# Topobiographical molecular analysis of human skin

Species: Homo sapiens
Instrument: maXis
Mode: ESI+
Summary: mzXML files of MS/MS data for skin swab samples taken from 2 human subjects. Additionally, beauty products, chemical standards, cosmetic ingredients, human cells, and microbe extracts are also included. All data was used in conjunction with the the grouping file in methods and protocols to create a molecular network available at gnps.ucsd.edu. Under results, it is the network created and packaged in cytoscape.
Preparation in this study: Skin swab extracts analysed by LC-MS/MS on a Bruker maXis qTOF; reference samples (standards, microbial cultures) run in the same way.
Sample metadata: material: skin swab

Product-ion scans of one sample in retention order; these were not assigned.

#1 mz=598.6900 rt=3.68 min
strong (>30%): 598.6874 133.0840
medium (5-30%): 597.0106 596.0298 595.3626 177.1115 584.0112 459.2737 596.3690 591.3394 597.0594 590.3563 371.2254 415.2497 596.6734 592.3221 595.6940 525.2841 591.6744 199.0940 593.8189 332.1853

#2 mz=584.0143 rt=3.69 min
strong (>30%): 584.0137 133.0869
medium (5-30%): 371.2229 221.1349 415.2432 578.3386 139.0737 239.1494 581.3608 131.0704 265.1676 283.1776 327.2085 481.2527 569.3201 570.3243 425.9659 177.1131 581.9670 113.0626 134.0890 582.3358

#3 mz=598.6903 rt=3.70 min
strong (>30%): 598.6865 133.0862
medium (5-30%): 177.1113 459.2788 265.1642 221.1380 591.3463 243.1202 595.3660 131.0675 254.1402 569.3125 584.0184 590.3488 371.2294 416.9092 503.3232 560.5100 364.2176 525.2858 589.6954 415.2521

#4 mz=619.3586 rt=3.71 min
strong (>30%): 619.3644 617.7004 133.0864 611.6868 617.3635 613.3555 349.1868
medium (5-30%): 261.1333 481.2585 177.1093 393.2078 569.3156 616.7078 612.3598 613.9993 614.3419 612.0188 283.1760 209.1631 371.2282 613.6846 327.2057

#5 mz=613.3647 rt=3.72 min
strong (>30%): 613.3599 133.0860
medium (5-30%): 610.3645 610.7031 611.3427 611.6823 608.6035 569.3121 481.2629 131.0723 610.1022 415.2526 337.1033 459.2786 525.2850 100.0521 607.1035 221.1319 594.6274 608.8011 283.1714 503.3102

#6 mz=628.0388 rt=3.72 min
strong (>30%): 626.3679 628.0370 133.0863 481.2595 625.0532
medium (5-30%): 209.0841 525.2928 622.3467 177.1105 569.3175 625.3846 131.0887 624.7086 387.2262 95.0504 327.1968 328.2118 551.3273 626.0165 287.1437 349.1922 131.0712

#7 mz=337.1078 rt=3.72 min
strong (>30%): 337.1048
medium (5-30%): 335.1846 241.1263 313.8824 246.0569 175.1173 155.1101 215.1840 319.2806 193.0891 222.0834 291.0413 303.1548 197.0879 255.0667 127.1063 265.0374 305.0757 335.1214

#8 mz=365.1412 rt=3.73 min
strong (>30%): 365.1367
medium (5-30%): 165.0910 267.1497 193.1257 363.1829 151.0661 291.1532 99.0464 285.1795 302.9057
weak (<5%): 98.0615 123.0661 159.1173 312.1939 328.2166 252.1665 345.2621 200.0829 300.9951 363.1373 195.0984 345.1682

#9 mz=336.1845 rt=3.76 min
strong (>30%): 120.0802 272.1646 149.0640 318.1714 133.0927 251.0815 188.0718 257.1602 190.1168 121.0825 216.0071 171.1020 187.1487 220.1173 220.1763 219.1673 239.1824

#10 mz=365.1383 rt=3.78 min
strong (>30%): 365.1341
medium (5-30%): 363.1880 298.1046 355.1121 261.1064 182.0783 135.0448
weak (<5%): 243.1030 285.1492 349.2344 133.0949 153.0961 307.1174 316.0275 318.1340

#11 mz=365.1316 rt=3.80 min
strong (>30%): 365.1348
medium (5-30%): 311.2319 363.1782 216.0246 244.0985 205.0687 303.2031 173.1338 176.0577 181.0602 329.1295 159.0320 227.1097 269.0856 311.0916 335.0993

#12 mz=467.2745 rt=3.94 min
strong (>30%): 467.2755 121.0396
medium (5-30%): 261.1094 227.1244 449.2657 251.1264 465.2879 298.1459 197.1186 248.0820 163.0715 260.2174 465.1597 179.0062 222.1160 240.1856 464.2584 121.0694 137.0973 173.0607 235.1619 95.0491

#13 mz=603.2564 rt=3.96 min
strong (>30%): 365.1349
medium (5-30%): 366.1396 261.1109 262.1130 359.2039 367.1569 135.0402 149.0835 443.7559 253.1398 292.1888 241.1417 367.2037 580.9622 133.0812 283.1685 306.1844 364.0092 440.1197 99.0840 141.0762 146.1077

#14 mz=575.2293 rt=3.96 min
strong (>30%): 337.1042 261.1099
medium (5-30%): 338.1071 339.1090 262.1096 573.2914 119.0868 169.9778 177.1120 273.1582 373.1238 392.1911 567.8443 91.0506 206.1150 337.1590 363.2206 179.0993 569.9877 205.0802 337.2045 347.1286

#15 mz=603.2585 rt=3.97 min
strong (>30%): 365.1366
medium (5-30%): 261.1104 366.1378 367.1398 279.1680 337.1042 379.2164 107.0431 385.8972 398.1829 139.0105 151.0807 374.1846 600.4496 373.1930 589.3401 601.3051 93.0343 119.0890 177.1120 277.1751 317.1739

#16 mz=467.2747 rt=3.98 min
strong (>30%): 467.2716
medium (5-30%): 261.1077 121.0378 227.1252 465.2452 262.1140 366.2469 93.0458 187.1079 431.2307 105.0387 110.0694 312.0639 109.0663 115.0578 179.0993 295.1632 151.1076 238.0948 245.8199 257.0966 402.8022

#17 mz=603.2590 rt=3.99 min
strong (>30%): 365.1360
medium (5-30%): 261.1102 367.1350 366.1400 590.8760 365.1895 467.5671 105.0734 439.5110 591.6882 298.7126 366.2317 574.2869 177.0882 244.1986 397.2274 432.7680 142.0793 336.1850 442.8602 334.1613 431.0615

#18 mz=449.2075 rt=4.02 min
strong (>30%): 433.2078 189.0542
medium (5-30%): 431.1915 161.0601 447.2906 434.2096 111.0401 113.0619 449.2094 155.0680 414.2183 227.1187 243.1462 173.0816 447.2334 107.0842 368.1747 95.0820 112.0441 205.1229 253.0734 261.1065

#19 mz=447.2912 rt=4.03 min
strong (>30%): 433.2086
medium (5-30%): 431.1997 447.2947 217.0932 261.1138 119.0846 173.0804 155.0695 445.2186 275.1332 411.2696 447.2879 165.1472 445.2941 108.0370 190.0565 310.1666 417.1327 111.0445 209.1258 216.0854 369.1976

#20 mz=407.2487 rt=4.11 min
strong (>30%): 387.2365 245.1367 388.2417
medium (5-30%): 171.1004 217.1433 227.1292 369.2253 370.2306 389.2422 189.1088 143.1074 246.1415 125.0962 190.1141 117.0717 295.1928 390.2403 398.3297 239.2682 296.0965 229.1247 228.1302

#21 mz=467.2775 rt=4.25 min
strong (>30%): 467.2743
medium (5-30%): 121.0384 153.0544 406.2493
weak (<5%): 101.0589 155.1077 249.1177 321.1627 465.2628 254.1468 121.1044 301.1056 404.2081 431.2803 451.2656 151.1174 239.0961 241.1047 428.2715 99.0444 133.0858 172.1387

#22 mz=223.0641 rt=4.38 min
strong (>30%): 223.0645 207.0319 209.0335 135.0815
medium (5-30%): 136.0448 193.0973 116.0023 188.9754 133.0154 128.0427 132.9276 189.0219 162.9699 191.9993 105.0713 151.0270 116.0527 123.0802 175.0331 177.1649 180.1785 133.1110

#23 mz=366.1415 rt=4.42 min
strong (>30%): 188.0882 154.0940 331.1983 243.1060 118.0800 347.1840 161.0567 177.0960 183.0991 364.2095

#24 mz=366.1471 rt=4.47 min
strong (>30%): 348.2420 197.0180 243.0967 173.9825 226.1191 243.1463 317.1772 346.2473 226.0443 257.0359 271.1016 313.2441

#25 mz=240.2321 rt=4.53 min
strong (>30%): 240.2313
medium (5-30%): 163.0764 105.0338 228.0995 125.0968 99.0839 175.1514 183.1017 163.1374 198.1034 212.1063 107.0677 163.1120 199.1305 119.0846 178.9981 179.0646
weak (<5%): 164.0744 212.2366 223.1361

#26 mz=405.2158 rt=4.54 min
strong (>30%): 403.1362
medium (5-30%): 385.2555 119.0477 153.0149 357.0589 403.2450 259.0574 284.0675 405.2122 373.0928 370.1053 227.1157 302.0778 342.0628 214.1089 280.9145 327.1869 330.0736 387.1868 282.0461 105.0325 128.0786

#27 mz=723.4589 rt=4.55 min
strong (>30%): 365.2773 240.2309
medium (5-30%): 366.2803 307.2701 381.2503 367.2947 197.1113 143.0811 343.3020 95.0529 131.0842 186.1193 323.2864 157.1073 169.1002 322.2502 534.9160 542.4143 126.0572 127.0816 192.9233 237.1080

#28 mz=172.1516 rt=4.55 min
strong (>30%): 172.1515
medium (5-30%): 142.1206 128.1077 154.1199 150.0122 143.1143 134.1038 161.1249 161.0593 94.8824 101.0789 114.0919 115.0599
weak (<5%): 142.0579 126.0929 113.0999 131.9483 156.1397 143.1199

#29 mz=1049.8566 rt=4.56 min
strong (>30%): 707.5652 708.5677 365.2776
medium (5-30%): 240.2319 307.2740 262.2141 366.2808 126.0511 709.5681 381.2454 308.2741 241.2330 875.7024 343.2936 1049.8616 1047.8679 705.5537 876.1991 705.0562 263.2144 1046.8480
weak (<5%): 638.3736

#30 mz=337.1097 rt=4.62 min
strong (>30%): 335.2196
medium (5-30%): 149.0640 277.0691 215.0468 150.9902 112.9921 278.8491 171.1019 266.1032 306.1425 197.0124 291.2039 335.1813

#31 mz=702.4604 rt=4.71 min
strong (>30%): 316.2831 280.2619 317.2847
medium (5-30%): 298.2699 365.1271 281.2679 163.0714 250.2580 260.2374 259.1855 574.0007 294.1836 401.8728 562.3332 227.1607 496.1676 497.2886 164.9224 177.1119 248.2357 278.2314 468.1818

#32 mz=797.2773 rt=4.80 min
strong (>30%): 365.1337 455.1303 366.1387
medium (5-30%): 425.0919 367.1323 456.1360 558.6716 360.6789 646.1831 462.2771 580.8473 135.0795 344.7029 379.1391 388.2246 398.0838 484.9961 527.2874 685.0601 794.1588 123.0860 228.1478

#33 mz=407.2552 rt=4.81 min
strong (>30%): 407.2532
medium (5-30%): 389.2430 121.0390 390.2496 293.0596 391.2586 137.0485 105.0326 388.2481 201.1220 333.1045 120.8617 352.9612 182.0542 191.0859 290.1601 394.3440 118.9372 120.0456

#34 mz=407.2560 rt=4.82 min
strong (>30%): 407.2527
medium (5-30%): 389.2421 121.0397 390.2496 387.2183 115.0514 195.1749 122.0426 139.0527 171.1158 221.1539 233.0811 351.1071 135.1134 341.0912 350.2024 306.0626 169.1467 378.0712 323.2215
weak (<5%): 405.2773

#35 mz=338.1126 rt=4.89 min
strong (>30%): 336.2374 214.1031 319.1845 215.0688 236.0437 245.3057 125.0190 239.2357 297.0482 264.0445 336.2103 177.1277

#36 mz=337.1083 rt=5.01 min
strong (>30%): 337.1039
medium (5-30%): 335.2196 166.0630 290.1089 215.0175 319.2625 197.0206 317.1912 209.0883 335.1700

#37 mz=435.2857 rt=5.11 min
strong (>30%): 435.2824
medium (5-30%): 121.0399 119.0874 417.2765 416.1589 287.1302 142.0722 150.0659 299.1216 107.9687 135.0875 143.0859 267.1812 354.0789 376.0753 120.0870 209.1207 371.2789 418.2823 239.1621 433.2599

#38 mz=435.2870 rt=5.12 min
strong (>30%): 435.2828
medium (5-30%): 417.2725 119.0840 121.0394 135.0840 209.1139 93.0432 361.0340 120.0869 97.0639 121.0716 123.1147 155.0706 167.1436 259.0609 293.0902 340.0713 376.2528
weak (<5%): 133.0629 147.0803 159.1199 265.2188

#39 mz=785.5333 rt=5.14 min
strong (>30%): 268.2633 371.3269
medium (5-30%): 372.3282 269.2677
weak (<5%): 373.3337

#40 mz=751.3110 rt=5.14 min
strong (>30%): 437.1940
medium (5-30%): 438.1973 415.2081 337.2322 582.3099 345.1351 390.3055
weak (<5%): 416.2123 439.1946 646.8961 143.0907 189.0794 199.1336 205.0917 107.0884 435.0543 135.0761 281.1349 331.2131 432.2487 173.1340 197.1326

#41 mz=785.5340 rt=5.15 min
strong (>30%): 371.3271 268.2637
medium (5-30%): 372.3297 269.2665
weak (<5%): 373.3293 270.2708

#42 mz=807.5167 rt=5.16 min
strong (>30%): 393.3088
medium (5-30%): 437.1887 394.3152 268.2617 395.3174 335.2977 397.2037 496.3319 415.2133 696.4252 285.1930 308.1917 605.3610 391.2908 126.0536 145.0643 193.0974 396.2454 438.1876 684.1343 119.0807 157.1049

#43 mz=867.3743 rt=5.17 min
strong (>30%): 453.1649
medium (5-30%): 454.1702 437.1838 504.6671 603.8453 145.0570 415.2054 503.8188 130.0777 151.0759 393.2963 421.2564 211.1231 231.0247 455.1777 586.0578 614.7154 746.1346 193.1001 208.8931 312.1272 454.3094

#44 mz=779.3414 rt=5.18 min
strong (>30%): 437.1928 438.1953
medium (5-30%): 189.1203 91.0563 209.1604 651.9980 221.1185 337.1123 366.1366 216.9257 255.8325 411.2012 413.0821 583.2503 691.2560 435.9710 193.0946 246.0694 260.1051 364.1724 365.2198 369.3239

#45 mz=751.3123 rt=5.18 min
strong (>30%): 437.1932 438.1960
medium (5-30%): 337.1115 413.8462 571.8453 284.3005 383.2070 439.1943 305.6871 253.1620 463.2222 198.0380 326.8636 337.2385 337.9590 91.0506 146.1053 243.1434 409.2039 441.1422 469.5209 576.5809

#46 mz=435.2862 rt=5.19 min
strong (>30%): 435.2859 121.0394
medium (5-30%): 417.2783 120.0913 119.0836 135.0854 416.2155 270.1826 108.0939 247.0808 308.1357 431.3421 203.0976 107.0799 188.0255 422.5018 122.0470 331.1796 418.3041 281.1396 415.2146

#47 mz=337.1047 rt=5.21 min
strong (>30%): 337.1042 335.2184
medium (5-30%): 127.0846 160.9861 197.1353 243.1371 251.0941 133.9910 231.9169 315.1234
weak (<5%): 259.1711

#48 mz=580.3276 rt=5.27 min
strong (>30%): 337.1046
medium (5-30%): 335.2199 338.1110 336.2206 335.1193 266.2053 542.3702 578.3602 307.2012 335.1778 508.3364 177.1015 169.0382 261.1998 533.1336 205.1259 244.2235 336.1778 385.2961
weak (<5%): 267.1618 282.1358 283.1888

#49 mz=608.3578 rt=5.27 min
strong (>30%): 365.1350
medium (5-30%): 366.1409 367.2051 367.1404 365.2309 300.1902 409.0754 543.3643 363.2156 249.0632 252.1634 291.8764 265.9057 284.1665 363.1791 324.2629 307.1664 510.2882
weak (<5%): 186.0434 352.1624 369.2629 370.2531

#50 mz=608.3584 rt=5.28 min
strong (>30%): 365.1356
medium (5-30%): 366.1386 367.1406 553.3409 245.1407
weak (<5%): 543.3588 321.2373 244.2195 330.1173 230.1128 370.1494 605.3359 221.0504 265.8600 265.1085 193.0641 197.0124 297.1270 309.1695 418.2785 423.2564 462.3836

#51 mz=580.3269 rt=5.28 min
strong (>30%): 337.1051
medium (5-30%): 335.2147 338.1074 541.3630 442.7469 172.0916 542.3723 578.3392 561.3203 326.7520 338.2951 564.3151 246.1316 196.2151
weak (<5%): 304.1871 324.1696 335.1411 136.0749 244.2264 305.1553 336.2298 340.1152

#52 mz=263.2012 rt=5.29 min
strong (>30%): 261.1089
medium (5-30%): 166.9919 252.1568 232.8595 97.9788 203.1769 240.0375 247.1308 250.1624 109.0642 263.1978

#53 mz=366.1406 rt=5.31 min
strong (>30%): 366.1420
medium (5-30%): 153.0222 281.2078 309.2078 247.0806 311.1406 348.2606 105.0346 246.0286 323.1571 363.2026

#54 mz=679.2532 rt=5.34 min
strong (>30%): 365.1351 337.1020
medium (5-30%): 338.1024 366.1406 303.1826 679.2500 279.1847 462.8372 214.1208 367.1440 661.8687 677.2818 469.3013 105.0387 331.1226 389.0594 514.2390 671.8392 149.0617 171.0422 260.1629 470.2105

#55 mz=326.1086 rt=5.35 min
strong (>30%): 326.1075 149.0583
medium (5-30%): 183.0320 189.0411 105.0313 197.1158 225.0641 312.0956 268.2743 290.8175 153.0913 183.1396 263.2344 286.2852 296.0794 153.0692 309.2959 150.0598 227.0410 235.2032 308.2566 106.0348

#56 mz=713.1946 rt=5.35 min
strong (>30%): 399.0774 417.0890 149.0604
medium (5-30%): 400.0786 179.0019 267.0545 337.1021 418.0872 307.2360 401.0712 268.0887 359.7167 371.0897 215.0300 237.1754 283.1786 175.1121 186.0244 177.1147 183.0051 229.0435 397.2076

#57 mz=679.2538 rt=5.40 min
strong (>30%): 365.1353 337.1028 338.1010
medium (5-30%): 366.1396 676.4073 265.1571 619.2167 339.1075 243.8755 295.6928 201.0965 259.2112 575.4260 351.2151 659.5023 199.1250 235.1313 360.2257 367.0843 422.2648 441.2088 543.7764

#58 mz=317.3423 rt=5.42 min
strong (>30%): 149.0591 105.0335
medium (5-30%): 150.0611 263.2403 106.0360 93.0746
weak (<5%): 151.1481 168.1527 235.0949 281.2422 153.1270 175.1436 189.1313 197.1158 246.2316 298.3086 143.1049 151.1153 189.1696 193.1582 259.1857 152.1113

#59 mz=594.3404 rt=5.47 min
strong (>30%): 337.1039 311.1248
medium (5-30%): 338.1044 312.1292 258.2471 291.1395 337.1552 227.1577 427.1158 459.7368 97.1011 263.1601 339.1233 553.2520 93.0669 267.1258 475.7968
weak (<5%): 591.3251

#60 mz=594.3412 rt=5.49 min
strong (>30%): 337.1045 311.1244
medium (5-30%): 338.1075 335.2124
weak (<5%): 339.1103 337.2361 312.1304 203.1457 313.1255 339.1922 247.1057 428.7238 526.8943 163.0815 290.1361 559.3339 292.1342 563.3331 199.0884 208.1264 223.1363 335.1320

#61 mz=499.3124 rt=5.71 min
strong (>30%): 499.3094
medium (5-30%): 497.3611 266.1141 252.1325 176.9744 263.1472 273.1614 357.7020 145.0642 184.0797 484.3174 497.2950 226.9540 424.1462 444.0826 482.2545 159.0771 225.0680 438.1447 462.8242
weak (<5%): 155.1027 226.0444

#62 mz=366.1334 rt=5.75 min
strong (>30%): 366.1373
medium (5-30%): 262.0259 309.1642 215.0642 211.0219 228.2076 364.1531 364.2214 153.0247 300.9363 266.0837 318.8506 269.0594 284.2333 320.1620 325.1487 307.0979

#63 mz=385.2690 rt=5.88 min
strong (>30%): 385.2665
medium (5-30%): 182.1145 141.0876 327.0865 138.0889 143.0764 338.6794 278.1359 383.1803 177.9783 193.1278 225.1068 307.1732
weak (<5%): 383.2784
